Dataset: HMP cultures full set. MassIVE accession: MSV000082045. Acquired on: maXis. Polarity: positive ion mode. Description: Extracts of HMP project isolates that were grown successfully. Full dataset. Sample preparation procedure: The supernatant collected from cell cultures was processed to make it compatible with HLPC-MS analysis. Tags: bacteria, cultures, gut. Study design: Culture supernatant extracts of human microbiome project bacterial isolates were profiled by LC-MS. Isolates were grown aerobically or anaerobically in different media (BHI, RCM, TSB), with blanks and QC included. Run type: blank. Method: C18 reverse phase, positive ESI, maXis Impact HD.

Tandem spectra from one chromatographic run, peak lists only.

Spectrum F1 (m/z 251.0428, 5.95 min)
strong (>30%): 251.043
medium (5-30%): 75.007 75.026 91.056 132.965 150.975 151.024 151.974 162.968 167.011 167.052 169.035 197.008 198.040 208.036 212.131 223.038 241.026

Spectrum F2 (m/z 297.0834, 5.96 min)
strong (>30%): 151.022 163.111 179.011 191.003 209.012 225.045 229.000 235.902 251.043 252.043 267.000 269.910 281.048 283.029
medium (5-30%): 91.058 133.014 213.031 248.984

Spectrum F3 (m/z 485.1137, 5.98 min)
strong (>30%): 485.112
weak (<5%): 118.924 153.078 154.049 167.059 203.909 211.068 225.040 254.975 272.848 276.114 285.965 301.065 370.429 381.433 387.843 398.488 479.509

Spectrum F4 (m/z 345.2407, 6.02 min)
strong (>30%): 345.239
medium (5-30%): 191.032 204.164 209.027 211.119 251.040 262.833 268.875 271.210 316.078 343.121
weak (<5%): 194.945 211.981 294.006 304.053 343.198

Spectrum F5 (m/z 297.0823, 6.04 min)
strong (>30%): 178.963 180.968 209.012 225.046 255.012 265.021 267.002 281.056 282.057 283.032
medium (5-30%): 82.942 121.102 207.035 210.978 227.040 266.076 273.037 295.124

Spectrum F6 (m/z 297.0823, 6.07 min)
strong (>30%): 137.042 145.959 170.042 190.997 203.992 207.030 210.996 225.042 228.987 239.022 245.977 257.276 267.003 268.996 281.056 282.049 284.035 295.193

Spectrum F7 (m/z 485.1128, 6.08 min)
strong (>30%): 485.117
medium (5-30%): 153.062 164.040 181.060 337.945 404.989 461.984
weak (<5%): 168.979 182.975 219.145 225.039 247.027 253.178 303.199 405.210 426.139 429.080 429.949

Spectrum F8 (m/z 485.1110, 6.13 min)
strong (>30%): 485.112
medium (5-30%): 483.131
weak (<5%): 162.996 184.888 211.067 224.066 224.963 282.265 293.951 324.952 336.951 342.961 346.982 354.948 360.725 374.324 423.454 473.934

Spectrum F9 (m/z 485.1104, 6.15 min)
strong (>30%): 485.110
medium (5-30%): 222.014 339.020 374.069 402.831 483.103
weak (<5%): 147.030 150.978 257.833 285.028 311.111 337.085 359.024 421.028 422.218 437.231 459.210 469.350

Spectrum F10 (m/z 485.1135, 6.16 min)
strong (>30%): 485.114
medium (5-30%): 91.058 159.922 202.026 225.070 240.988 333.963 341.240 342.985 354.814 359.020 359.241 397.905 415.500 420.073 436.921 455.045 483.302

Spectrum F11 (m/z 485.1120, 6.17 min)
strong (>30%): 485.110
medium (5-30%): 171.994 223.061 234.907 300.057 309.889 315.923 331.226 341.024 345.012 364.986 370.808 387.224 397.012 423.288 443.078 483.113 483.304

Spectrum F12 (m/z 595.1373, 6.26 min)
strong (>30%): 223.064 225.043 299.062 300.062 355.067
medium (5-30%): 191.000 207.030 209.012 224.067 226.042 266.998 281.051 283.038 285.008 297.084 298.083 301.060 357.067

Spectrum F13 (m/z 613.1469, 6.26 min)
strong (>30%): 223.064 225.043 297.081 299.063 355.072
medium (5-30%): 191.001 207.034 226.046 267.000 281.050 283.028 285.010 298.084 300.062 301.059 356.068 357.068 371.100

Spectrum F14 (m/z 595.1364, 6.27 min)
strong (>30%): 225.043 297.081 299.062 355.073
medium (5-30%): 207.032 223.064 265.025 267.001 281.054 283.032 285.008 286.011 298.084 300.066 301.062 356.071 357.067 371.090

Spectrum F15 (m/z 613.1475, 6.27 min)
strong (>30%): 223.063 225.042 281.055 297.081 299.062 355.070
medium (5-30%): 190.997 226.042 266.999 282.058 285.007 286.010 298.084 300.063 301.063 356.073 357.064 371.100

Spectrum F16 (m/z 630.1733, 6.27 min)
strong (>30%): 207.033 223.063 225.043 227.042 285.006 297.081 299.061 300.066 301.062 355.064 357.081 371.100
medium (5-30%): 226.044 265.018 267.000 281.052 372.105 373.107

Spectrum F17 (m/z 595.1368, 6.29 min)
strong (>30%): 223.063 225.045 226.043 297.088 299.059 300.064 301.058 355.066 371.097
medium (5-30%): 222.945 227.036 266.999 281.053 283.035 285.011 298.080 356.074 357.069

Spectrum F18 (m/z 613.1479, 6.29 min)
strong (>30%): 223.065 225.042 266.996 281.050 299.062 355.070 356.070
medium (5-30%): 192.012 211.000 226.050 265.023 283.034 285.008 297.085 301.059 357.063 359.033 371.103

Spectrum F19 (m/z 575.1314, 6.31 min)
strong (>30%): 573.160
medium (5-30%): 122.092 193.908 211.140 211.843 223.059 225.047 240.992 253.962 265.919 281.850 328.990 363.979 399.988 412.211 463.405 509.480 557.587

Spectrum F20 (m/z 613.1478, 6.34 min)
strong (>30%): 285.011 299.061 355.069 356.070
medium (5-30%): 91.058 207.030 223.065 224.064 225.045 266.997 281.052 297.079 298.081 300.062 357.069 371.109 372.097 429.087

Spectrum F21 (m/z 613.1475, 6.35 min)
strong (>30%): 223.064 225.045 299.060 355.072 356.070
medium (5-30%): 207.032 266.999 268.979 281.052 285.012 297.083 298.085 300.062 301.059 357.065 371.100 373.082 429.084

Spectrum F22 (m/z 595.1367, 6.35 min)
strong (>30%): 223.063 225.043 281.050 299.064 355.069 356.071
medium (5-30%): 149.049 207.033 224.063 268.978 282.057 283.033 285.011 297.092 300.062 301.067 357.068 373.073

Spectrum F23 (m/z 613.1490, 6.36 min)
strong (>30%): 223.064 225.046 299.062 355.069 356.070
medium (5-30%): 207.031 224.064 267.000 268.979 281.052 283.032 285.010 297.083 298.085 300.062 301.059 357.070 373.084

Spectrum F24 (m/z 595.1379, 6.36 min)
strong (>30%): 223.064 225.042 299.060 300.060 355.070
medium (5-30%): 207.030 209.007 226.045 227.037 266.999 268.998 281.048 283.029 285.013 297.083 301.068 356.067 357.062

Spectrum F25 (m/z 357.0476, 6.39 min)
strong (>30%): 75.042 91.050 109.064 122.096 139.077 145.073 149.079 157.893 265.949 278.965 285.012 297.125 326.051 329.024 333.316 342.998 355.068 355.281

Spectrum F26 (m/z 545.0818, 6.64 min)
strong (>30%): 545.078
medium (5-30%): 107.970 176.975 260.953 265.909 279.015 285.018 313.950 347.868 422.000 543.196
weak (<5%): 190.987 202.896 233.905 366.723 375.704 417.031 431.498

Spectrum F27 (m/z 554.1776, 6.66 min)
strong (>30%): 223.064 225.044 285.011 299.061 355.069 371.102
medium (5-30%): 191.004 207.033 209.015 226.044 265.016 266.998 281.052 283.031 297.082 356.073 372.107 373.105

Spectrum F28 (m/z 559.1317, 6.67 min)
strong (>30%): 559.131
weak (<5%): 223.064 224.062 225.051 226.047 227.040 287.003 299.081 301.060 357.069 358.069 373.102

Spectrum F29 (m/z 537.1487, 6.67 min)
strong (>30%): 223.064 225.043 285.010 299.061 355.071 356.071 371.102
medium (5-30%): 207.032 209.012 224.065 226.044 267.000 268.979 281.052 300.064 357.068 372.102 373.095

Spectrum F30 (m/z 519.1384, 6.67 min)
strong (>30%): 149.045 167.055 299.062 415.038
medium (5-30%): 91.057 147.066 223.066 225.042 239.095 281.051 282.050 300.061 301.061 326.967 344.978 345.976 359.030 416.037
